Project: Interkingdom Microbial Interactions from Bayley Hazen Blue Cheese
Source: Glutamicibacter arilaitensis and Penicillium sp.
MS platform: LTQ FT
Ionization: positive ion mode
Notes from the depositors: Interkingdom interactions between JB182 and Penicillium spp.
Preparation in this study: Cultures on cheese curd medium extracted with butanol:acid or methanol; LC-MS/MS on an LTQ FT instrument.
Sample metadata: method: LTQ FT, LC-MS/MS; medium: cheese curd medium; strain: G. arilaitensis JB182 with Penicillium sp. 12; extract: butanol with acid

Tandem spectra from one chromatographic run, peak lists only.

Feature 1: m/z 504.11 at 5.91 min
{"ms2": [[282.1616, 999], [281.0233, 679], [416.0280, 327], [486.3704, 298], [299.8832, 249], [415.1449, 232], [221.1092, 210], [309.2138, 167], [299.1375, 160], [177.0442, 140], [298.3174, 115], [353.1478, 110], [341.0959, 95], [342.0625, 93], [265.1370, 79], [331.1365, 79], [441.0579, 65], [485.2191, 64], [265.9614, 62], [355.0060, 57], [358.7847, 57], [459.3575, 56], [460.4238, 56], [467.9537, 47], [481.3179, 44], [403.2801, 44], [359.7115, 43], [222.1492, 40]]}

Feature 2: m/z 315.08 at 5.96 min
{"ms2": [[273.2141, 999], [297.3653, 950], [173.1027, 879], [268.9337, 815], [271.1327, 684], [239.8244, 646], [241.2121, 532], [283.1497, 509], [253.2773, 448], [94.9710, 429], [214.9168, 392], [160.8670, 384], [259.1647, 345], [201.0376, 343], [109.0420, 330], [187.0714, 326], [189.1596, 323], [254.7719, 316], [191.0258, 296], [159.1803, 288], [230.9716, 285], [257.2662, 283], [310.7650, 234], [193.0093, 221], [133.0582, 214], [245.0212, 209], [242.1703, 202], [137.0237, 199]]}

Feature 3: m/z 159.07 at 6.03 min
{"ms2": [[98.9216, 999], [116.9135, 544], [102.9479, 116], [131.0285, 97], [60.8897, 47]]}

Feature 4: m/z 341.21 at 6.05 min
{"ms2": [[324.9962, 999], [295.2120, 402], [299.1974, 164], [312.9999, 156], [285.1813, 125], [185.0490, 100], [213.0024, 96], [325.9805, 93], [227.0143, 86], [199.0408, 85], [323.1119, 55], [241.1159, 52], [145.0132, 35], [312.3265, 33], [159.1565, 30], [137.1208, 30], [195.0546, 22], [309.2449, 20], [171.1620, 20], [163.0818, 20], [255.0241, 20]]}

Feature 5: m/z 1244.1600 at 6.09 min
{"ms2": [[1159.0536, 999], [1157.6210, 601], [854.4895, 551], [1114.8348, 447], [1017.4998, 357], [1142.5941, 348], [817.4642, 329], [1103.3710, 293], [1074.0472, 268], [1081.2584, 260], [953.4475, 228], [1158.2550, 224], [1180.0260, 201], [1180.7742, 186], [735.4309, 166], [1225.1967, 163], [1205.6689, 145], [1238.3632, 143], [887.4343, 137], [1124.8114, 126], [931.7805, 125], [1141.9097, 117], [1202.5425, 114], [1226.6160, 99], [1159.9778, 75], [698.1476, 73], [1191.7446, 60], [1091.4253, 49]]}

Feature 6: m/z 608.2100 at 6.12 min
{"ms2": [[295.2223, 999], [591.3049, 962], [576.5179, 472], [563.0682, 396], [522.5040, 395], [590.6921, 334], [351.2595, 306], [532.4312, 281], [547.5082, 259], [345.3035, 246], [519.4800, 236], [577.5087, 222], [589.3260, 220], [564.7133, 202], [544.6251, 200], [379.1985, 197], [572.3438, 185], [323.3954, 168], [545.5186, 166], [452.3782, 163], [309.2711, 163], [509.3569, 163], [368.7526, 151], [561.3549, 150], [296.1889, 148], [521.2748, 143], [575.1578, 142], [325.3758, 138]]}

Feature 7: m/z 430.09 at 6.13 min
{"ms2": [[342.0063, 999], [341.0964, 431], [359.7246, 336], [358.6585, 179], [383.3268, 46], [411.3284, 30], [265.9256, 21]]}

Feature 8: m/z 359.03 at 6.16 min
{"ms2": [[270.0074, 999], [269.0259, 808], [271.1208, 502], [327.2953, 471], [287.9116, 462], [268.2551, 427], [341.2738, 306], [288.8451, 286], [340.3352, 282], [286.9543, 233], [337.2933, 195], [285.9642, 188], [342.1125, 185], [296.3472, 180], [267.2097, 160], [313.1309, 136], [284.9513, 97], [283.2571, 94], [313.9056, 89], [314.9879, 85], [273.8655, 84], [343.1157, 75], [256.1171, 75], [350.0299, 68], [297.2344, 65], [164.0703, 60], [227.1912, 46], [128.8452, 42]]}

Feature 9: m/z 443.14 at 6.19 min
{"ms2": [[220.9851, 999], [281.1836, 544], [397.2994, 324], [411.1559, 257], [355.2451, 235], [380.2000, 224], [358.0008, 151], [298.8708, 117], [238.8003, 115], [296.3345, 113], [429.2433, 107], [295.2397, 89], [248.9151, 87], [398.1382, 87], [420.4182, 80], [424.3464, 74], [371.2330, 72], [415.1235, 72], [399.3653, 71], [383.1440, 67], [377.0781, 65], [425.3246, 58], [215.1958, 56], [369.2314, 54], [365.9259, 52], [261.0045, 52], [421.9784, 50], [133.0912, 48]]}

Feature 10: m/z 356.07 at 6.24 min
{"ms2": [[266.9755, 999], [267.9910, 796], [284.8832, 396], [285.8919, 297], [211.0531, 81], [339.1485, 55], [340.1450, 54], [269.0282, 38], [270.0313, 29], [123.1029, 26], [109.0044, 22]]}

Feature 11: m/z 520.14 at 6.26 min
{"ms2": [[456.8337, 999], [503.3486, 847], [435.7882, 836], [434.9718, 772], [474.7899, 756], [281.9691, 686], [428.3734, 468], [501.3841, 451], [331.1601, 368], [496.6925, 271], [504.1891, 265], [502.4483, 263], [488.3804, 246], [349.2799, 230], [280.9958, 228], [221.2354, 205], [473.1951, 193], [475.4154, 190], [487.2579, 183], [440.1833, 183], [514.3099, 180], [513.4362, 179], [356.9223, 178], [438.3515, 174], [264.9986, 164], [515.5132, 156], [299.7908, 156], [183.1823, 150]]}

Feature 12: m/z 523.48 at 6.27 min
{"ms2": [[295.2283, 999], [313.0483, 267], [505.1310, 199], [421.9124, 177], [267.1832, 157], [211.0958, 152], [323.3981, 151], [438.0724, 141], [312.3245, 126], [479.3467, 102], [491.4395, 89], [403.1885, 78], [392.0606, 76], [285.1237, 72], [293.2019, 65], [424.3947, 62], [408.6784, 62], [492.7433, 60], [435.7388, 60], [507.2171, 59], [449.2117, 58], [377.4377, 58], [197.0310, 58], [446.2773, 55], [389.3071, 52], [514.2162, 52], [406.1617, 51], [299.2577, 50]]}

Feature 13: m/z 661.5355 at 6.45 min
{"ms2": [[519.2562, 999], [503.4063, 958], [405.3485, 782], [573.5435, 552], [630.2058, 539], [506.1416, 523], [642.6586, 480], [597.6677, 456], [629.4968, 447], [599.3969, 377], [321.2675, 341], [644.2432, 336], [617.5602, 298], [618.5187, 287], [551.5209, 285], [393.2697, 272], [433.3545, 261], [377.4417, 236], [643.3589, 236], [652.8015, 233], [531.5525, 216], [633.1292, 213], [576.0732, 212], [513.9623, 206], [406.4767, 200], [583.7240, 194], [625.4432, 192], [300.9367, 183]]}

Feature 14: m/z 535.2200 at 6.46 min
{"ms2": [[503.4156, 999], [517.2377, 244], [371.1691, 244], [512.1099, 174], [433.3869, 116], [374.9848, 87], [491.4146, 79], [372.2297, 75], [468.9738, 75], [477.3114, 70], [319.2582, 68], [516.2863, 59], [265.1678, 57], [455.1359, 56], [385.3860, 53], [375.7436, 49], [497.8317, 48], [489.1202, 43], [432.3341, 39], [447.4070, 39], [505.0067, 38], [475.2535, 37], [387.2482, 36], [403.3289, 36], [419.1774, 35], [441.3691, 35], [488.2479, 34], [397.1881, 33]]}

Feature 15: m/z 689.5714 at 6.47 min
{"ms2": [[407.3401, 999], [644.8877, 981], [643.8776, 806], [671.0969, 781], [433.4530, 769], [672.0125, 692], [611.0151, 598], [405.3770, 520], [599.6490, 510], [605.4763, 476], [346.9191, 475], [467.7399, 450], [573.5024, 428], [424.7038, 416], [508.2688, 352], [475.5418, 327], [642.9451, 309], [431.2067, 283], [551.1082, 271], [636.2061, 270], [586.5238, 264], [329.3254, 252], [523.1760, 244], [609.3784, 234], [625.9689, 226], [309.2485, 224], [646.3466, 218], [545.2207, 212]]}

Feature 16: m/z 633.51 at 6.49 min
{"ms2": [[549.0676, 999], [475.3831, 961], [615.3647, 954], [377.3098, 774], [601.3792, 742], [571.2219, 539], [568.9863, 501], [469.1713, 480], [421.1114, 471], [596.5518, 454], [570.0475, 430], [307.1039, 384], [612.7072, 364], [587.5695, 358], [602.4119, 334], [535.3160, 333], [486.4060, 327], [609.9377, 326], [394.4317, 304], [539.8147, 303], [473.4236, 303], [616.1173, 290], [614.6000, 290], [589.2395, 275], [545.3435, 274], [531.0438, 258], [546.7335, 252], [560.7859, 249]]}

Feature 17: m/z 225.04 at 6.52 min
{"ms2": [[209.0561, 999], [211.0517, 162], [207.0295, 118], [197.1496, 77], [139.8669, 49], [179.0368, 45], [147.0649, 29], [181.0581, 29], [165.0883, 27], [189.1728, 25], [125.0746, 25], [169.0726, 22]]}

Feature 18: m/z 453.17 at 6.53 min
{"ms2": [[435.2105, 999], [382.9511, 396], [295.3400, 366], [421.2826, 308], [394.2225, 244], [443.7462, 238], [409.2187, 196], [393.0994, 185], [355.3566, 182], [347.3242, 181], [379.2737, 179], [276.9452, 172], [434.1936, 164], [314.2530, 138], [407.2828, 133], [337.1401, 133], [307.2123, 130], [349.9678, 130], [444.3858, 126], [334.8129, 124], [214.9828, 122], [165.1179, 120], [287.1637, 118], [386.3314, 118], [196.0822, 115], [365.2070, 107], [425.1313, 107], [430.4460, 94]]}

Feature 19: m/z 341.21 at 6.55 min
{"ms2": [[324.9856, 999], [295.2130, 420], [299.2310, 140], [313.1187, 129], [323.2312, 87], [212.9650, 80], [199.0866, 75], [227.0936, 74], [285.2162, 64], [325.9860, 62], [241.0751, 52], [184.9822, 50], [209.0219, 38], [159.0750, 38], [146.9857, 32], [145.1274, 25]]}

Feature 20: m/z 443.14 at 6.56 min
{"ms2": [[221.0602, 999], [281.1642, 844], [397.3083, 433], [396.4376, 300], [425.1056, 260], [323.2131, 238], [380.1288, 207], [248.9635, 185], [238.8475, 173], [295.2361, 164], [429.1873, 116], [256.2430, 114], [425.8329, 106], [399.2494, 103], [368.7448, 101], [261.0543, 100], [366.2097, 98], [371.0804, 98], [355.1299, 87], [177.1401, 85], [241.0202, 71], [357.0459, 71], [243.1313, 67], [267.1226, 67], [351.0655, 66], [410.6979, 64], [398.1541, 57], [416.0167, 54]]}

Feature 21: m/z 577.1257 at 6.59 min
{"ms2": [[321.3132, 999], [559.1027, 449], [221.1280, 353], [355.1129, 351], [193.0520, 350], [533.2087, 276], [415.0416, 245], [545.3523, 206], [488.9525, 186], [281.2046, 168], [503.2745, 159], [383.0979, 150], [338.9590, 145], [531.9534, 136], [319.3641, 122], [341.2486, 120], [541.0920, 117], [493.2274, 111], [385.2665, 104], [478.4853, 99], [298.9964, 91], [458.3510, 90], [405.2071, 87], [400.4917, 80], [560.0767, 80], [267.2413, 79], [519.7554, 79], [325.2640, 74]]}

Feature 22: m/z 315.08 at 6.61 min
{"ms2": [[297.2441, 999], [296.1953, 983], [283.2634, 447], [286.7990, 388], [258.2676, 311], [269.2537, 305], [173.0764, 265], [187.0814, 263], [241.1826, 244], [213.2054, 203], [243.0953, 201], [159.0357, 198], [214.8957, 178], [165.1390, 177], [229.1619, 177], [254.9940, 174], [259.0795, 168], [293.3101, 167], [185.1499, 159], [270.9971, 146], [273.0096, 132], [272.1443, 112], [231.2931, 106], [201.1079, 104], [177.1793, 102], [265.1472, 101], [161.0793, 98], [131.0994, 91]]}

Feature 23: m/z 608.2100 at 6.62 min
{"ms2": [[591.3383, 999], [575.4991, 501], [323.3215, 347], [351.2919, 305], [419.2730, 301], [563.4193, 298], [295.1971, 293], [590.3526, 227], [437.4598, 225], [576.5754, 224], [368.8301, 178], [395.4430, 175], [521.3488, 155], [547.7397, 154], [535.1737, 153], [519.3083, 141], [536.2694, 140], [589.5845, 135], [397.0427, 134], [286.8667, 112], [577.3581, 111], [545.2775, 110], [391.2626, 110], [420.5059, 109], [463.4459, 109], [327.2421, 104], [386.3956, 96], [393.1304, 96]]}

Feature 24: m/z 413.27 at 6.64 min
{"ms2": [[301.1603, 999], [351.1376, 314], [369.1275, 176], [367.2779, 113], [395.3600, 97], [325.1833, 89], [381.1625, 84], [171.0282, 82], [329.0733, 68], [337.1996, 60], [382.3082, 55], [189.2380, 44], [375.3572, 42], [295.0178, 41], [390.0930, 40], [227.1002, 39], [240.1850, 39], [284.1368, 39], [355.0804, 37], [323.2856, 35], [302.9519, 34], [229.2921, 33], [307.0565, 33], [321.3062, 33], [398.1425, 32], [291.2328, 31], [263.1496, 30], [168.9826, 30]]}

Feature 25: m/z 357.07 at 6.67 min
{"ms2": [[268.9964, 999], [267.9701, 435], [286.9066, 420], [266.9557, 403], [285.9521, 221], [284.9384, 175], [340.9722, 73], [295.2443, 43], [340.0801, 36], [310.8259, 33], [339.1179, 32], [271.1317, 26], [335.3946, 23], [269.9912, 22]]}

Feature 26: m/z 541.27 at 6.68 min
{"ms2": [[508.4719, 999], [523.3596, 865], [509.4683, 410], [495.4495, 400], [464.5295, 301], [303.0159, 283], [319.1472, 250], [512.1353, 224], [478.0932, 220], [456.3222, 213], [375.3782, 191], [377.2870, 175], [463.9255, 167], [195.1154, 150], [453.3905, 148], [223.1457, 144], [277.1414, 142], [444.9919, 133], [383.3207, 132], [455.5025, 124], [480.3318, 121], [526.1438, 120], [311.3331, 118], [496.5173, 113], [462.3992, 113], [215.0349, 112], [468.9571, 109], [352.3165, 102]]}

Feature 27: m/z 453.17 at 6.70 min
{"ms2": [[435.3937, 999], [431.5251, 557], [407.2497, 525], [319.2671, 496], [259.2010, 477], [406.1607, 427], [381.1577, 418], [327.0926, 387], [365.2382, 307], [375.4137, 299], [414.1108, 299], [347.0830, 297], [277.0862, 290], [310.8105, 270], [290.2392, 237], [297.1233, 233], [227.2251, 230], [409.3417, 224], [377.3391, 215], [408.3055, 204], [210.0229, 199], [237.0191, 197], [391.1142, 194], [389.8696, 191], [443.7232, 186], [397.0500, 172], [417.4854, 169], [421.2677, 166]]}

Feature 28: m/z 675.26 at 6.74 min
{"ms2": [[657.3373, 999], [656.2394, 971], [419.4797, 859], [631.3457, 574], [587.9931, 466], [199.0822, 445], [603.0920, 437], [480.9347, 380], [331.1775, 379], [323.1904, 376], [639.4974, 376], [525.0186, 361], [629.1925, 354], [570.8711, 353], [512.0398, 352], [590.9330, 340], [548.1542, 332], [613.0497, 307], [345.0988, 305], [595.8848, 303], [643.4930, 303], [420.2797, 293], [587.0729, 290], [645.6163, 287], [622.9047, 282], [405.1633, 269], [549.7264, 266], [628.4393, 260]]}

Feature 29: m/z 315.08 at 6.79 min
{"ms2": [[297.3177, 999], [283.2583, 859], [269.3247, 518], [173.1421, 475], [287.2088, 450], [186.9619, 400], [259.1192, 385], [286.2887, 370], [227.0592, 366], [211.2042, 342], [159.1515, 315], [271.2429, 257], [239.1212, 238], [241.0636, 228], [293.2569, 223], [201.0462, 219], [258.1594, 204], [273.1235, 199], [257.1829, 197], [284.8242, 165], [209.1809, 139], [214.0248, 134], [180.1627, 133], [242.2282, 132], [159.9805, 130], [185.1926, 121], [254.7455, 119], [238.1023, 117]]}

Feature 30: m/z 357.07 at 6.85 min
{"ms2": [[269.0159, 999], [267.9754, 537], [286.9926, 403], [267.0180, 354], [285.9926, 200], [284.9601, 157], [341.1081, 68], [295.2759, 49], [340.1152, 33], [339.2523, 29], [271.0494, 26]]}

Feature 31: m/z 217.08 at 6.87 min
{"ms2": [[147.0772, 999], [199.2020, 967], [189.0633, 920], [161.1595, 690], [173.0282, 559], [154.9928, 519], [175.1963, 333], [128.9873, 328], [149.1155, 273], [171.0096, 249], [121.0446, 196], [159.0781, 190], [133.0648, 173], [117.0482, 149], [119.1287, 132], [111.0497, 112], [143.0698, 108], [157.0842, 104], [95.0168, 99], [104.9544, 93], [106.9393, 89], [145.0064, 79], [130.9677, 74], [185.0452, 59], [115.9213, 57], [83.0405, 45], [201.8224, 41], [98.9579, 38]]}

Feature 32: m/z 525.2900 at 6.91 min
{"ms2": [[493.3206, 999], [469.3144, 387], [507.2552, 328], [307.0865, 197], [437.3346, 123], [481.3583, 122], [468.6852, 93], [489.1929, 88], [296.7164, 87], [243.2793, 68], [515.8190, 65], [464.9532, 65], [324.7778, 64], [397.8227, 62], [462.1378, 54], [244.1513, 49], [302.9623, 48], [479.4176, 48], [499.8348, 48], [212.0980, 44], [453.3047, 43], [511.3246, 41], [445.3279, 41], [299.3203, 39], [215.2037, 38], [347.4030, 37], [217.0053, 37], [240.9627, 35]]}

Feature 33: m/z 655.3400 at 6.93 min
{"ms2": [[637.4951, 999], [638.3817, 796], [636.5482, 206], [599.4248, 139], [311.3890, 98], [437.1947, 83], [623.4111, 74], [611.3549, 71], [634.8922, 62], [592.3970, 60], [438.3410, 60], [393.3161, 58], [645.3927, 57], [543.3015, 56], [391.1149, 55], [610.1533, 53], [487.0500, 52], [593.1769, 50], [579.4590, 48], [416.3520, 47], [622.2305, 44], [409.1729, 44], [528.5717, 43], [371.2141, 42], [597.3296, 42], [496.5182, 41], [627.6023, 41], [567.7396, 41]]}

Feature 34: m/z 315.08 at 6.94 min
{"ms2": [[297.0991, 999], [296.2578, 610], [159.1148, 460], [273.1493, 415], [283.2764, 373], [187.0666, 318], [269.2457, 305], [259.0018, 292], [173.1127, 269], [255.1098, 263], [270.8633, 257], [161.0578, 244], [241.1699, 242], [185.0233, 234], [293.1664, 194], [253.1233, 174], [258.1601, 154], [287.1714, 143], [242.0029, 140], [133.1332, 128], [193.0193, 122], [145.0016, 114], [197.2039, 113], [209.1424, 106], [165.0107, 101], [210.9117, 99], [243.0919, 98], [298.1338, 98]]}

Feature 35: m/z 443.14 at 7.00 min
{"ms2": [[221.0732, 999], [397.3098, 430], [355.0667, 357], [281.0845, 328], [425.3823, 279], [380.0387, 220], [295.1756, 184], [248.9034, 182], [434.2423, 174], [411.4764, 133], [433.2191, 125], [381.2921, 122], [238.7288, 114], [298.7385, 112], [368.8559, 99], [349.1052, 97], [371.7328, 95], [282.8222, 92], [320.9688, 89], [358.2481, 85], [415.4259, 83], [316.2215, 73], [429.4717, 68], [270.3113, 67], [299.3596, 66], [398.1610, 65], [287.9731, 65], [323.3121, 63]]}

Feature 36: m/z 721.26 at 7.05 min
{"ms2": [[487.2153, 999], [693.4284, 741], [477.0491, 660], [533.2189, 645], [675.1641, 440], [431.1788, 435], [348.9297, 420], [554.9086, 344], [692.7580, 325], [579.3934, 306], [663.5660, 292], [537.3044, 286], [504.9555, 273], [676.3872, 219], [457.1335, 211], [481.2252, 210], [534.2302, 180], [694.4249, 176], [498.8724, 169], [591.2683, 162], [563.2638, 146], [592.7312, 141], [658.0587, 138], [636.6150, 138], [610.7712, 131], [522.6090, 128], [293.0020, 127], [703.4861, 116]]}

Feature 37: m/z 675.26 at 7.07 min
{"ms2": [[656.4104, 999], [657.3891, 896], [419.1362, 509], [612.1085, 379], [652.2632, 368], [644.1742, 329], [629.2338, 326], [611.3903, 290], [331.2210, 253], [658.2143, 212], [504.3762, 205], [647.7143, 175], [409.1250, 173], [639.8640, 169], [613.3208, 167], [499.2474, 162], [375.1248, 158], [606.6113, 156], [634.6594, 154], [609.2921, 131], [630.1118, 129], [590.2853, 128], [255.2500, 126], [615.4677, 123], [490.2822, 120], [646.6912, 120], [435.3206, 119], [287.1032, 117]]}

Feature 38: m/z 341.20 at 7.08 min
{"ms2": [[324.9458, 999], [295.2917, 555], [313.1419, 179], [299.1939, 172], [185.0251, 89], [213.0709, 84], [227.0320, 84], [326.0062, 82], [323.1119, 80], [285.2195, 71], [199.0605, 50], [159.0256, 42], [209.0370, 40], [240.9888, 40], [145.1187, 40], [171.0386, 33], [278.9640, 32], [147.0241, 27], [268.9981, 26], [309.1074, 24], [195.1326, 23], [281.0506, 20]]}

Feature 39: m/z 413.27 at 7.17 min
{"ms2": [[301.1710, 999], [349.6884, 128], [324.9692, 114], [351.1855, 111], [395.1359, 100], [368.7925, 100], [367.2047, 85], [381.1224, 75], [396.3756, 74], [170.9841, 73], [369.4151, 72], [227.2776, 71], [291.1465, 59], [188.9876, 58], [240.0021, 43], [333.3515, 43], [375.3406, 37], [341.1270, 36], [269.1970, 34], [244.9722, 33], [357.2108, 32], [227.9994, 30], [267.1030, 30], [397.7852, 30], [212.0104, 29], [327.0593, 28], [355.1706, 27], [373.3879, 26]]}

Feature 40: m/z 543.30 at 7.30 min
{"ms2": [[507.3669, 999], [499.1716, 975], [455.3064, 840], [425.1393, 712], [305.1345, 572], [457.9644, 512], [287.3124, 466], [378.9961, 465], [321.2934, 456], [437.1862, 284], [349.1063, 259], [397.0670, 249], [525.2948, 229], [418.9616, 229], [501.1202, 221], [393.4600, 213], [471.3728, 204], [526.3431, 204], [511.4487, 202], [173.0143, 200], [519.6594, 200], [217.1995, 176], [513.0594, 167], [281.1886, 155], [176.8970, 155], [357.2334, 147], [261.1260, 145], [233.0573, 143]]}

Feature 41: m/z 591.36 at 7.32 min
{"ms2": [[573.3094, 999], [309.3177, 663], [507.0434, 457], [559.4426, 416], [547.1670, 405], [327.1610, 365], [419.3522, 364], [505.9339, 344], [528.3660, 330], [473.2534, 328], [545.4481, 324], [447.1619, 284], [503.2671, 273], [221.1294, 237], [478.9521, 209], [265.1897, 201], [512.2121, 201], [425.0325, 186], [393.2511, 179], [321.3201, 161], [397.1358, 160], [409.0521, 157], [494.3463, 152], [581.4838, 149], [219.0893, 147], [177.0818, 146], [530.4646, 140], [517.3712, 135]]}

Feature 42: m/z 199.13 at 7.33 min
{"ms2": [[72.9652, 999], [109.0677, 814], [137.0743, 311], [118.9546, 186], [181.1068, 174], [111.0740, 160], [94.9684, 125], [171.0851, 112], [154.9557, 107], [157.0593, 93], [90.9544, 83], [152.9073, 66], [97.0555, 59], [93.0273, 58], [98.9637, 55], [138.9586, 50], [125.1279, 41], [163.1056, 40], [167.1577, 36], [71.0198, 34], [81.0100, 33], [113.0265, 33], [121.0611, 30], [68.9694, 25], [82.9652, 25], [169.2128, 25], [143.0314, 24], [84.9770, 22]]}

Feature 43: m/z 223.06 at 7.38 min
{"ms2": [[206.9688, 999], [208.9713, 325], [177.0949, 188], [205.0953, 47], [195.0553, 33], [72.9004, 22], [167.1259, 21]]}

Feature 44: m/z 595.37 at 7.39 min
{"ms2": [[563.3654, 999], [269.0969, 210], [564.2373, 180], [507.2449, 170], [577.2778, 167], [578.0629, 147], [199.2000, 132], [449.7931, 128], [551.1073, 121], [532.1798, 95], [534.2888, 94], [287.2441, 92], [562.1526, 92], [331.1628, 88], [311.0967, 75], [537.4546, 74], [437.3258, 72], [286.2957, 72], [576.3329, 67], [431.1817, 59], [553.4092, 59], [508.3291, 58], [371.2999, 57], [509.9506, 55], [406.9859, 55], [382.9753, 50], [299.1096, 49], [227.0170, 47]]}

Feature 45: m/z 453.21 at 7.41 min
{"ms2": [[409.1661, 999], [435.4694, 929], [347.3510, 607], [295.0989, 497], [434.8118, 482], [407.3257, 468], [420.2120, 387], [416.2809, 385], [445.1271, 364], [393.0294, 360], [444.5016, 355], [414.6607, 341], [258.8459, 335], [311.0033, 332], [319.1868, 329], [232.7683, 312], [358.6998, 309], [337.6500, 296], [421.2022, 295], [150.0798, 281], [339.1019, 265], [312.7765, 250], [353.1700, 228], [304.8650, 226], [394.3216, 218], [355.3183, 215], [379.3028, 210], [365.4239, 209]]}

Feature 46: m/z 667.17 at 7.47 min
{"ms2": [[635.4477, 999], [649.0912, 506], [649.9915, 227], [581.6428, 220], [602.9337, 174], [591.4368, 144], [636.3488, 135], [583.0220, 129], [384.4620, 127], [349.2896, 122], [623.2852, 114], [493.9829, 97], [603.6550, 96], [604.3242, 91], [646.0281, 90], [631.9727, 87], [491.1590, 87], [643.3197, 85], [421.3690, 81], [568.7897, 81], [641.5889, 77], [580.8982, 77], [506.5408, 75], [520.2683, 75], [647.9404, 75], [509.9951, 73], [371.1973, 68], [634.2488, 67]]}

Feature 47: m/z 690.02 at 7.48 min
{"ms2": [[419.2090, 999], [672.3596, 986], [645.7364, 835], [601.8278, 806], [609.5566, 723], [662.2731, 569], [331.2065, 564], [604.9416, 563], [394.7990, 530], [573.1635, 509], [449.3011, 500], [657.7350, 452], [464.5489, 430], [572.1691, 419], [503.9505, 398], [390.4536, 385], [524.1841, 382], [635.5274, 372], [671.4708, 351], [659.1403, 337], [663.8901, 320], [433.4362, 302], [527.1161, 280], [511.5748, 258], [482.2270, 250], [622.6216, 242], [566.3959, 239], [585.4795, 233]]}

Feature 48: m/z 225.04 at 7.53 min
{"ms2": [[208.9714, 999], [211.0440, 240], [207.1373, 165], [197.0428, 145], [104.9864, 64], [125.0213, 44], [210.1827, 43], [155.1793, 34], [147.1460, 31], [137.0641, 29], [84.9740, 28], [183.1839, 27], [178.9696, 26], [169.0205, 26], [121.0106, 25], [193.0566, 25], [153.1145, 25], [141.0359, 21], [163.1773, 21], [137.9401, 20]]}

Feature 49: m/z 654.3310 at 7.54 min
{"ms2": [[638.3242, 999], [637.4081, 963], [636.7184, 459], [311.3162, 217], [284.3488, 204], [623.5372, 175], [592.0317, 160], [622.1824, 145], [592.8740, 131], [570.0967, 125], [437.4465, 95], [459.9179, 92], [611.6669, 86], [610.7449, 82], [568.5971, 82], [599.1530, 78], [525.2990, 77], [591.2958, 73], [540.4910, 71], [594.2935, 58], [551.0458, 57], [619.1459, 50], [391.3701, 49], [536.9651, 47], [327.0405, 44], [616.9982, 42], [196.1380, 42], [220.9986, 41]]}

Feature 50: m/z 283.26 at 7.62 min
{"ms2": [[267.0165, 999], [265.1345, 580], [133.0626, 459], [177.0502, 408], [251.1239, 363], [88.9567, 245], [268.0173, 224], [97.0059, 174], [268.9606, 139], [195.1104, 132], [221.1736, 103], [239.0579, 87], [95.0947, 78], [109.0956, 74], [134.9726, 59], [121.1278, 57], [227.1701, 55], [111.0902, 54], [266.0010, 54], [139.0722, 51], [107.0946, 44], [237.1032, 43], [199.2079, 42], [255.2668, 35], [92.8966, 31], [185.0226, 29], [124.9494, 28], [248.9813, 27]]}

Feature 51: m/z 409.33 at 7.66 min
{"ms2": [[265.3120, 999], [247.2250, 266], [245.0969, 209], [321.3087, 180], [134.9785, 131], [391.3964, 96], [163.2070, 88], [145.1175, 86], [153.0864, 71], [346.0502, 64], [177.1030, 55], [165.0817, 54], [149.0899, 49], [335.3454, 46], [261.2982, 41], [373.1218, 41], [122.9208, 39], [347.2739, 38], [237.2169, 37], [125.0556, 37], [351.0031, 35], [257.1401, 35], [319.0071, 35], [221.2497, 32], [151.1285, 31], [380.1042, 31], [288.7913, 29], [303.2528, 28]]}
